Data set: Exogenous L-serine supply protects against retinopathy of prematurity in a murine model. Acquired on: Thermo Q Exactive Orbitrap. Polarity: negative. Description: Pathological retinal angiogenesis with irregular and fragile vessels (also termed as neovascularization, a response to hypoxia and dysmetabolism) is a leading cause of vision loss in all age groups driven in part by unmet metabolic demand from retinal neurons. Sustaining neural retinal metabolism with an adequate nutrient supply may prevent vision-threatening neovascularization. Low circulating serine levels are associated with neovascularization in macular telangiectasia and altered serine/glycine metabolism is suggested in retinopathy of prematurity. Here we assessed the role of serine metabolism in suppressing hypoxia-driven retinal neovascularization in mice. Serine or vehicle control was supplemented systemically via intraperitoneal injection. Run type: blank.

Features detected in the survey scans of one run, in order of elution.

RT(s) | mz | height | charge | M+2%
834 | 154.9107 | 6.7e3 | - | -
834 | 463.9977 | 5.2e3 | - | -
836 | 313.1742 | 6.7e3 | - | -
836 | 342.9967 | 5.3e3 | - | -
837 | 196.9275 | 2.1e4 | - | -
837 | 316.8768 | 5.2e3 | - | -
838 | 221.8983 | 5.4e3 | - | -
838 | 314.8976 | 5.2e3 | - | -
840 | 199.0612 | 6.7e3 | - | -
840 | 169.0506 | 5.9e3 | - | -
840 | 232.0829 | 5.1e3 | - | -
841 | 94.9959 | 2.7e4 | - | -
841 | 121.0198 | 5.2e3 | - | -
842 | 134.0458 | 1.5e4 | - | -
842 | 147.0284 | 1.3e4 | - | -
842 | 224.9146 | 8.6e3 | - | -
842 | 154.9808 | 8.1e3 | - | -
842 | 321.1000 | 5.3e3 | - | -
844 | 218.9096 | 6.2e3 | - | -
845 | 284.0554 | 9.1e3 | - | -
845 | 203.0185 | 7.2e3 | - | -
845 | 279.2320 | 5.1e3 | - | -
847 | 334.8720 | 1.1e4 | - | -
847 | 84.6968 | 5.5e3 | - | -
847 | 234.9277 | 5.0e3 | - | -
851 | 94.9962 | 2.8e4 | - | -
851 | 216.9205 | 7.7e3 | - | -
851 | 374.8642 | 5.1e3 | - | -
854 | 93.0082 | 1.2e4 | - | -
854 | 137.0454 | 7.5e3 | - | -
854 | 191.0557 | 6.8e3 | - | -
854 | 213.0769 | 6.4e3 | - | -
854 | 98.0347 | 6.1e3 | - | -
854 | 214.9129 | 5.7e3 | - | -
855 | 150.0659 | 3.1e4 | - | -
855 | 189.0769 | 2.8e4 | - | -
855 | 172.0615 | 2.7e4 | - | -
855 | 94.9626 | 2.7e4 | - | -
855 | 187.0613 | 2.6e4 | - | -
855 | 202.0721 | 2.6e4 | - | -
855 | 116.0241 | 2.5e4 | - | -
855 | 162.0659 | 2.3e4 | - | -
855 | 160.0502 | 2.2e4 | - | -
855 | 144.0553 | 2.2e4 | - | -
855 | 177.0768 | 2.2e4 | - | -
855 | 149.0455 | 2.1e4 | - | -
855 | 161.0455 | 1.9e4 | - | -
855 | 201.0770 | 1.9e4 | - | -
855 | 121.0394 | 1.8e4 | - | -
855 | 146.0710 | 1.8e4 | - | -
855 | 172.9153 | 1.6e4 | - | -
855 | 210.0773 | 1.6e4 | - | -
855 | 117.0193 | 1.6e4 | - | -
855 | 214.0721 | 1.6e4 | - | -
855 | 146.0346 | 1.5e4 | - | -
855 | 156.0553 | 1.5e4 | - | -
855 | 89.0133 | 1.4e4 | - | -
855 | 173.0820 | 1.4e4 | - | -
855 | 158.0458 | 1.4e4 | - | -
855 | 185.0820 | 1.4e4 | - | -
855 | 184.0615 | 1.4e4 | - | -
855 | 174.0658 | 1.4e4 | - | -
855 | 138.0659 | 1.4e4 | - | -
855 | 173.0456 | 1.4e4 | - | -
855 | 196.0615 | 1.4e4 | - | -
855 | 225.0882 | 1.3e4 | - | -
855 | 119.0236 | 1.3e4 | - | -
855 | 166.0608 | 1.3e4 | - | -
855 | 174.0771 | 1.2e4 | - | -
855 | 183.0663 | 1.2e4 | - | -
855 | 243.0988 | 1.2e4 | - | -
855 | 161.0819 | 1.2e4 | - | -
855 | 142.0396 | 1.2e4 | - | -
855 | 204.0877 | 1.2e4 | - | -
855 | 106.0200 | 1.2e4 | - | -
855 | 119.0601 | 1.2e4 | - | -
855 | 200.0927 | 1.1e4 | - | -
855 | 212.0929 | 1.1e4 | - | -
855 | 255.0990 | 1.1e4 | - | -
855 | 230.1035 | 1.1e4 | - | -
855 | 155.0349 | 1.1e4 | - | -
855 | 135.0300 | 1.1e4 | - | -
855 | 191.0925 | 1.1e4 | - | -
855 | 97.0394 | 1.0e4 | - | -
855 | 126.0295 | 1.0e4 | - | -
855 | 203.0925 | 9.7e3 | - | -
855 | 226.0722 | 9.7e3 | - | -
855 | 135.0550 | 9.6e3 | - | -
855 | 199.0611 | 9.6e3 | - | -
855 | 164.0452 | 9.5e3 | - | -
855 | 108.0554 | 9.4e3 | - | -
855 | 137.0343 | 9.2e3 | - | -
855 | 146.0539 | 8.7e3 | - | -
855 | 211.0725 | 8.7e3 | - | -
855 | 115.0288 | 8.6e3 | - | -
855 | 158.0346 | 8.4e3 | - | -
855 | 118.9922 | 8.2e3 | - | -
855 | 172.0503 | 8.1e3 | - | -
855 | 160.0615 | 8.0e3 | - | -
855 | 143.0349 | 7.9e3 | - | -
855 | 169.0505 | 7.8e3 | - | -
855 | 158.0709 | 7.7e3 | - | -
855 | 179.0559 | 7.7e3 | - | -
855 | 229.0831 | 7.7e3 | - | -
855 | 257.1145 | 7.5e3 | - | -
855 | 223.0724 | 7.5e3 | - | -
855 | 164.0816 | 7.3e3 | - | -
855 | 193.0718 | 7.0e3 | - | -
855 | 227.1039 | 7.0e3 | - | -
855 | 242.1036 | 6.9e3 | - | -
855 | 224.0930 | 6.9e3 | - | -
855 | 237.0882 | 6.8e3 | - | -
855 | 182.0457 | 6.8e3 | - | -
855 | 113.0343 | 6.7e3 | - | -
855 | 217.0829 | 6.5e3 | - | -
855 | 239.1039 | 6.4e3 | - | -
855 | 185.0456 | 6.4e3 | - | -
855 | 170.0458 | 6.3e3 | - | -
855 | 240.0880 | 6.2e3 | - | -
855 | 117.0444 | 6.1e3 | - | -
855 | 197.0820 | 5.8e3 | - | -
855 | 219.0875 | 5.6e3 | - | -
855 | 187.0724 | 5.6e3 | - | -
855 | 112.0503 | 5.3e3 | - | -
856 | 129.0179 | 1.2e4 | - | -
856 | 199.0724 | 7.0e3 | - | -
856 | 86.0316 | 6.0e3 | - | -
856 | 205.0708 | 5.4e3 | - | -
858 | 238.8876 | 7.4e3 | - | -
859 | 330.8626 | 5.7e3 | - | -
859 | 358.8791 | 5.4e3 | - | -
859 | 336.8797 | 5.3e3 | - | -
860 | 374.8643 | 5.6e3 | - | -
862 | 176.0816 | 7.0e3 | - | -
863 | 94.9628 | 2.6e4 | - | -
863 | 149.0455 | 2.5e4 | - | -
863 | 216.0878 | 1.5e4 | - | -
863 | 228.0879 | 1.3e4 | - | -
863 | 152.0451 | 9.2e3 | - | -
863 | 200.0564 | 7.9e3 | - | -
863 | 119.0396 | 7.4e3 | - | -
863 | 150.0295 | 6.3e3 | - | -
863 | 134.8635 | 6.2e3 | - | -
863 | 159.0299 | 6.1e3 | - | -
863 | 176.0564 | 5.5e3 | - | -
865 | 82.0398 | 2.8e4 | - | -
865 | 161.0456 | 1.4e4 | - | -
865 | 111.0551 | 1.0e4 | - | -
865 | 125.0342 | 9.2e3 | - | -
865 | 111.0187 | 8.9e3 | - | -
865 | 106.0594 | 8.7e3 | - | -
865 | 135.0662 | 8.2e3 | - | -
865 | 151.0611 | 7.6e3 | - | -
865 | 84.0191 | 6.8e3 | - | -
865 | 94.0286 | 6.1e3 | - | -
865 | 79.0289 | 5.3e3 | - | -
866 | 178.9824 | 2.4e4 | - | -
866 | 147.0290 | 8.7e3 | - | -
869 | 196.9346 | 7.4e3 | - | -
869 | 227.0346 | 5.2e3 | - | -
870 | 163.0721 | 5.9e3 | - | -
870 | 147.0550 | 5.4e3 | - | -
872 | 591.1418 | 5.1e3 | - | -
873 | 78.3827 | 6.1e3 | - | -
874 | 114.9328 | 1.6e4 | - | -
874 | 216.9205 | 8.4e3 | - | -
876 | 84.6955 | 6.1e3 | - | -
878 | 172.9162 | 1.7e4 | - | -
878 | 76.9569 | 6.1e3 | - | -
880 | 94.9630 | 2.3e4 | - | -
880 | 172.9973 | 1.5e4 | - | -
880 | 119.0389 | 8.9e3 | - | -
880 | 161.0456 | 8.5e3 | - | -
880 | 239.1038 | 5.4e3 | - | -
880 | 167.0562 | 5.2e3 | - | -
881 | 94.9958 | 2.9e4 | - | -
881 | 76.9810 | 7.2e3 | - | -
883 | 296.8870 | 5.5e3 | - | -
883 | 95.9748 | 5.2e3 | - | -
884 | 235.9121 | 5.1e3 | - | -
885 | 78.3831 | 5.7e3 | - | -
885 | 98.0347 | 5.5e3 | - | -
887 | 154.9105 | 8.1e3 | - | -
887 | 84.6957 | 5.6e3 | - | -
888 | 149.0455 | 1.3e4 | - | -
888 | 161.0455 | 9.7e3 | - | -
888 | 118.9919 | 8.7e3 | - | -
888 | 139.0499 | 6.0e3 | - | -
888 | 486.1349 | 5.4e3 | - | -
888 | 199.0724 | 5.1e3 | - | -
889 | 230.5285 | 2.2e4 | - | -
889 | 462.0657 | 1.5e4 | - | -
889 | 106.0598 | 5.6e3 | - | -
889 | 356.8605 | 5.1e3 | - | -
891 | 94.9628 | 2.7e4 | - | -
891 | 535.0838 | 1.4e4 | 2 | -
892 | 237.8700 | 2.9e4 | - | -
892 | 234.8710 | 2.6e4 | - | -
892 | 239.8703 | 2.0e4 | - | -
892 | 236.8693 | 1.8e4 | - | -
892 | 242.8716 | 1.6e4 | - | -
892 | 147.0283 | 8.6e3 | - | -
892 | 162.8920 | 7.9e3 | - | -
892 | 318.8470 | 7.7e3 | - | -
894 | 216.9205 | 8.9e3 | - | -
894 | 185.1104 | 5.8e3 | - | -
895 | 102.0547 | 6.6e3 | - | -
895 | 124.0060 | 6.0e3 | - | -
896 | 172.9157 | 1.9e4 | - | -
896 | 149.0455 | 1.3e4 | - | -
898 | 350.8593 | 7.5e3 | - | -
899 | 172.9984 | 1.5e4 | - | -
899 | 119.0395 | 8.4e3 | - | -
899 | 199.0612 | 5.8e3 | - | -
899 | 135.0662 | 5.8e3 | - | -
899 | 337.8971 | 5.3e3 | - | -
902 | 342.9967 | 5.7e3 | - | -
905 | 221.8992 | 5.2e3 | - | -
905 | 180.9901 | 5.1e3 | - | -
907 | 99.9245 | 2.3e4 | - | -
907 | 192.9101 | 2.3e4 | - | -
907 | 236.9517 | 1.0e4 | - | -
907 | 172.9277 | 7.7e3 | - | -
907 | 173.9606 | 5.8e3 | - | -
907 | 69.9162 | 5.3e3 | - | -
909 | 196.9349 | 9.9e3 | - | -
909 | 273.8822 | 9.3e3 | - | -
909 | 162.0772 | 6.8e3 | - | -
909 | 88.4875 | 6.2e3 | - | -
910 | 94.9958 | 2.9e4 | - | -
910 | 172.9972 | 1.7e4 | - | -
910 | 118.9256 | 1.2e4 | - | -
910 | 196.9013 | 1.2e4 | - | -
910 | 119.0388 | 9.0e3 | - | -
910 | 76.9810 | 7.8e3 | - | -
910 | 176.8939 | 6.3e3 | - | -
913 | 259.8886 | 1.1e4 | - | -
913 | 286.9109 | 7.3e3 | - | -
914 | 166.9560 | 8.6e3 | - | -
914 | 196.9748 | 8.3e3 | - | -
915 | 94.9629 | 2.4e4 | - | -
915 | 216.9204 | 1.0e4 | - | -
915 | 119.0395 | 8.8e3 | - | -
915 | 154.9118 | 7.9e3 | - | -
915 | 118.9926 | 6.8e3 | - | -
915 | 563.1095 | 5.7e3 | - | -
915 | 316.8769 | 5.4e3 | - | -
915 | 316.9266 | 5.1e3 | - | -
917 | 94.9962 | 2.9e4 | - | -
917 | 293.8900 | 2.8e4 | - | -
917 | 176.9279 | 1.7e4 | - | -
917 | 73.0282 | 9.4e3 | - | -
917 | 234.9277 | 7.8e3 | - | -
917 | 283.0300 | 7.7e3 | - | -
917 | 293.1784 | 5.4e3 | - | -
918 | 187.0613 | 1.5e4 | - | -
918 | 229.0831 | 6.6e3 | - | -
918 | 169.0506 | 6.4e3 | - | -
918 | 143.0349 | 5.5e3 | - | -
920 | 149.0455 | 1.5e4 | - | -
920 | 127.0499 | 5.4e3 | - | -
921 | 94.9623 | 3.0e4 | - | -
921 | 205.8313 | 2.4e4 | - | -
921 | 172.9148 | 1.5e4 | - | -
921 | 106.0198 | 6.5e3 | - | -
921 | 134.8635 | 5.9e3 | - | -
922 | 161.0456 | 1.1e4 | - | -
922 | 117.0193 | 7.9e3 | - | -
922 | 137.0455 | 6.0e3 | - | -
924 | 196.9275 | 1.7e4 | - | -
924 | 142.0396 | 6.2e3 | - | -
924 | 200.0564 | 5.4e3 | - | -
924 | 134.0401 | 5.3e3 | - | -
927 | 84.6955 | 6.1e3 | - | -
929 | 216.9206 | 1.1e4 | - | -
929 | 138.9401 | 5.7e3 | - | -
931 | 178.9824 | 2.9e4 | - | -
931 | 196.9032 | 6.8e3 | - | -
931 | 106.0203 | 5.9e3 | - | -
931 | 221.8995 | 5.3e3 | - | -
932 | 172.9158 | 2.0e4 | - | -
932 | 129.0907 | 5.1e3 | - | -
933 | 356.0480 | 8.2e3 | - | -
935 | 94.9629 | 2.3e4 | - | -
935 | 154.9816 | 9.1e3 | - | -
935 | 76.9568 | 6.9e3 | - | -
935 | 173.9607 | 5.3e3 | - | -
936 | 161.0455 | 1.2e4 | - | -
936 | 118.9256 | 1.1e4 | - | -
936 | 106.0594 | 6.6e3 | - | -
938 | 149.0455 | 1.4e4 | - | -
938 | 356.5496 | 6.2e3 | - | -
938 | 238.8996 | 5.1e3 | - | -
939 | 110.0234 | 2.7e4 | - | -
939 | 364.0252 | 1.9e4 | - | -
939 | 159.5261 | 9.0e3 | - | -
939 | 514.1661 | 5.4e3 | - | -
940 | 216.0501 | 1.1e4 | - | -
940 | 128.0339 | 9.1e3 | - | -
940 | 358.0171 | 7.9e3 | - | -
940 | 84.6965 | 6.3e3 | - | -
940 | 200.9436 | 5.7e3 | - | -
942 | 154.9805 | 9.7e3 | - | -
942 | 119.0391 | 9.6e3 | - | -
942 | 140.0452 | 5.7e3 | - | -
943 | 137.0262 | 1.5e4 | - | -
943 | 148.9718 | 1.3e4 | - | -
943 | 115.9383 | 5.6e3 | - | -
943 | 221.9000 | 5.3e3 | - | -
945 | 216.9205 | 9.4e3 | - | -
945 | 84.6946 | 6.3e3 | - | -
946 | 172.9152 | 2.2e4 | - | -
946 | 175.0613 | 1.8e4 | - | -
946 | 154.9106 | 1.1e4 | - | -
946 | 117.0190 | 6.4e3 | - | -
946 | 313.1741 | 5.2e3 | - | -
947 | 94.9964 | 2.4e4 | - | -
949 | 285.7984 | 5.4e3 | - | -
949 | 121.0198 | 5.3e3 | - | -
949 | 235.9198 | 5.2e3 | - | -
950 | 235.9524 | 2.0e4 | - | -
950 | 172.9970 | 1.7e4 | - | -
950 | 256.9132 | 6.3e3 | - | -
950 | 78.3839 | 5.9e3 | - | -
953 | 174.9607 | 2.7e4 | - | -
953 | 167.9857 | 5.8e3 | - | -
956 | 94.9629 | 2.7e4 | - | -
956 | 187.1074 | 1.0e4 | - | -
957 | 154.9812 | 1.1e4 | - | -
957 | 119.0393 | 9.8e3 | - | -
958 | 136.9351 | 1.5e4 | - | -
958 | 78.9730 | 5.5e3 | - | -
962 | 214.9128 | 6.6e3 | - | -
962 | 84.6957 | 6.4e3 | - | -
962 | 334.8786 | 5.5e3 | - | -
962 | 314.8976 | 5.2e3 | - | -
962 | 274.9239 | 5.1e3 | - | -
964 | 175.9529 | 9.2e3 | - | -
964 | 196.9353 | 7.5e3 | - | -
964 | 88.4873 | 5.7e3 | - | -
965 | 204.9120 | 1.8e4 | - | -
965 | 244.9046 | 9.8e3 | - | -
965 | 164.0339 | 7.1e3 | - | -
965 | 256.9013 | 6.7e3 | - | -
965 | 134.0400 | 5.2e3 | - | -
968 | 222.9137 | 2.4e4 | - | -
968 | 176.9279 | 1.9e4 | - | -
968 | 216.9206 | 1.3e4 | - | -
968 | 196.9014 | 1.1e4 | - | -
968 | 210.0773 | 6.8e3 | - | -
968 | 146.0346 | 6.7e3 | - | -
968 | 158.0458 | 6.1e3 | - | -
968 | 322.8851 | 5.4e3 | - | -
968 | 135.0663 | 5.1e3 | - | -
969 | 156.9536 | 2.4e4 | - | -
969 | 294.8870 | 1.8e4 | - | -
969 | 228.9142 | 1.7e4 | - | -
969 | 122.9662 | 1.6e4 | - | -
969 | 221.9005 | 5.9e3 | - | -
969 | 316.9266 | 5.8e3 | - | -
971 | 304.9268 | 1.9e4 | - | -
972 | 159.0081 | 1.3e4 | - | -
972 | 250.9052 | 8.9e3 | - | -
972 | 274.8797 | 8.4e3 | - | -
972 | 192.9019 | 6.9e3 | - | -
973 | 198.9898 | 1.7e4 | - | -
973 | 218.9750 | 1.2e4 | - | -
973 | 190.9293 | 1.0e4 | - | -
973 | 300.9031 | 8.8e3 | - | -
973 | 180.9901 | 5.8e3 | - | -
973 | 166.0609 | 5.8e3 | - | -
973 | 305.9263 | 5.6e3 | - | -
973 | 88.4876 | 5.6e3 | - | -
973 | 356.8607 | 5.6e3 | - | -
973 | 222.9256 | 5.3e3 | - | -
975 | 244.9599 | 2.2e4 | - | -
975 | 172.9162 | 2.0e4 | - | -
975 | 313.9299 | 1.9e4 | - | -
975 | 226.9493 | 1.1e4 | - | -
975 | 154.9119 | 8.5e3 | - | -
975 | 118.9927 | 7.7e3 | - | -
975 | 178.9615 | 6.9e3 | - | -
975 | 76.9568 | 6.7e3 | - | -
975 | 294.8945 | 5.4e3 | - | -
976 | 175.0610 | 1.3e4 | - | -
976 | 173.0819 | 6.4e3 | - | -
976 | 93.0082 | 5.6e3 | - | -
978 | 370.8677 | 2.2e4 | - | -
978 | 277.9995 | 5.3e3 | - | -
979 | 254.9055 | 1.3e4 | - | -
979 | 178.9327 | 7.0e3 | - | -
979 | 356.0476 | 6.0e3 | - | -
979 | 354.8647 | 5.3e3 | - | -
979 | 204.0877 | 5.0e3 | - | -
980 | 188.9380 | 2.1e4 | - | -
980 | 314.8724 | 6.2e3 | - | -
980 | 228.9570 | 6.2e3 | - | -
982 | 228.9306 | 1.7e4 | - | -
982 | 371.8671 | 6.3e3 | - | -
982 | 119.0236 | 5.6e3 | - | -
